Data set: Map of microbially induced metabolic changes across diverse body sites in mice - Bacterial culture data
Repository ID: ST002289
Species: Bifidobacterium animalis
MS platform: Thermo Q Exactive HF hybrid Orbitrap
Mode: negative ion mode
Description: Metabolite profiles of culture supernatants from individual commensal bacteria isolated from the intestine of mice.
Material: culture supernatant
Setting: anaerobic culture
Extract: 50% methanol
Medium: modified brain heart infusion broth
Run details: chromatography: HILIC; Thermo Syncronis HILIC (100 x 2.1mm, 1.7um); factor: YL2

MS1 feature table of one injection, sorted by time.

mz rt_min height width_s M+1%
129.936 9.43 3.0e4 110 -
286.094 9.43 1.3e4 63 -
142.928 9.44 9.7e4 88 -
101.941 9.44 2.8e4 15 -
145.931 9.44 2.5e4 11 -
155.873 9.45 1.1e4 45 -
98.971 9.45 1.0e4 66 -
100.926 9.48 5.7e4 9 -
100.914 9.48 2.0e4 10 -
128.928 9.53 3.3e4 95 -
117.924 9.53 2.0e4 47 -
144.891 9.53 1.0e4 27 -
328.808 9.54 2.9e4 80 -
114.934 9.55 2.9e4 20 -
331.106 9.55 1.8e4 11 -
100.952 9.55 1.4e4 9 -
117.055 9.55 1.2e4 91 -
194.923 9.57 1.8e4 230 -
100.926 9.58 5.1e4 3 -
134.896 9.58 1.1e4 26 -
97.931 9.59 2.6e4 31 -
100.914 9.59 1.4e4 7 -
115.897 9.59 1.3e4 8 -
100.926 9.60 5.4e4 8 -
137.891 9.60 1.9e4 92 -
136.892 9.63 1.4e4 89 -
101.941 9.64 2.6e4 24 -
145.931 9.64 2.1e4 4 -
312.835 9.67 3.9e4 70 4
331.106 9.68 1.7e4 5 -
145.931 9.69 1.9e4 5 -
100.926 9.73 4.5e4 3 -
116.035 9.73 3.7e4 35 -
100.926 9.76 4.7e4 9 -
145.931 9.76 1.8e4 8 -
100.914 9.77 1.7e4 15 -
100.914 9.79 1.5e4 16 -
195.050 9.84 1.6e4 50 10
115.897 9.86 1.3e4 25 -
144.066 9.87 1.9e4 256 -
145.931 9.87 1.4e4 3 -
100.926 9.90 3.6e4 2 -
114.933 9.90 2.4e4 5 -
179.891 9.91 1.2e4 60 -
145.930 9.92 1.2e4 5 -
100.926 9.96 3.1e4 5 -
331.106 9.97 1.3e4 9 -
115.943 9.97 1.1e4 22 -
100.926 9.98 4.0e4 20 -
114.934 9.98 2.2e4 4 -
145.931 9.98 1.3e4 32 -
100.952 10.01 1.3e4 35 -
352.852 10.01 1.2e4 74 -
100.914 10.06 1.3e4 33 -
117.928 10.07 4.4e4 17 -
146.927 10.10 1.0e4 3 -
101.941 10.11 1.8e4 11 -
97.931 10.11 1.7e4 36 -
115.897 10.15 1.1e4 20 -
116.035 10.17 3.5e4 30 -
142.050 10.17 2.1e4 50 -
331.106 10.17 1.3e4 10 -
233.930 10.19 2.0e4 134 -
207.836 10.20 6.3e4 21 -
96.969 10.21 2.4e4 6 -
224.802 10.22 1.3e4 34 -
100.926 10.31 3.2e4 8 -
101.941 10.31 1.4e4 7 -
127.870 10.38 1.5e4 75 -
96.969 10.40 1.9e4 5 -
101.941 10.43 1.6e4 4 -
215.867 10.45 6.4e4 93 3
117.928 10.45 3.7e4 11 -
96.969 10.45 1.7e4 3 -
117.919 10.46 3.4e4 11 -
125.873 10.46 2.2e4 85 -
205.839 10.48 7.9e4 84 -
100.926 10.48 2.6e4 8 -
180.973 10.48 1.5e4 76 -
331.106 10.48 1.1e4 26 -
217.864 10.49 4.1e4 87 -
225.896 10.49 2.4e4 101 3
116.035 10.51 2.6e4 17 6
117.928 10.54 3.3e4 13 -
101.941 10.54 1.5e4 10 -
100.926 10.55 2.6e4 5 -
100.926 10.58 2.7e4 5 -
209.833 10.58 2.4e4 85 -
207.836 10.60 7.3e4 71 -
117.055 10.60 1.1e4 49 -
96.969 10.69 1.4e4 52 -
100.926 10.75 1.7e4 5 -
117.919 10.86 2.5e4 9 -
117.928 10.87 2.6e4 14 -
199.804 10.88 2.3e4 21 -
257.818 10.88 1.6e4 11 -
255.821 10.88 1.6e4 7 -
197.807 10.89 4.9e4 24 -
195.810 10.89 3.8e4 22 -
257.818 10.92 1.6e4 6 -
